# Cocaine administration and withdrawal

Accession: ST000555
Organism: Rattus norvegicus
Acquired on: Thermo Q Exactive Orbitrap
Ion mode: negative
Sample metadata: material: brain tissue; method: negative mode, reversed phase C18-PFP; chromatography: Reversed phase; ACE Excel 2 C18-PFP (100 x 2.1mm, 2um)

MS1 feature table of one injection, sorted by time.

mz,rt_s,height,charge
369.3,299,6.0e3,-
503.3,299,5.6e3,-
248.3,299,2.6e4,-
519.2,299,2.4e4,1
536.4,299,1.5e4,1
277.2,299,1.4e4,-
344.3,299,7.9e3,-
326.5,299,7.3e3,-
350.3,299,6.9e3,-
476.4,299,6.5e3,-
583.4,299,6.4e3,-
572.3,299,5.8e3,-
597.3,299,5.6e3,-
538.3,299,5.4e3,-
195.2,300,3.4e4,1
422.3,300,3.4e4,-
758.6,300,3.3e4,-
325.3,300,1.7e4,1
432.4,300,1.1e4,-
329.3,300,1.1e4,-
501.3,300,7.9e3,-
437.2,300,6.9e3,-
866.4,300,6.4e3,1
486.3,300,6.0e3,-
510.7,300,3.0e4,-
464.4,300,2.9e4,-
803.3,300,2.4e4,1
343.4,300,1.9e4,-
444.3,300,1.8e4,-
846.5,300,1.4e4,-
878.4,300,1.1e4,-
877.4,300,9.4e3,-
886.9,300,7.7e3,-
869.1,300,6.9e3,-
466.2,300,5.8e3,-
936.4,300,5.7e3,1
802.8,301,1.2e4,-
443.3,301,1.0e4,-
990.7,301,9.1e3,-
757.4,301,8.0e3,-
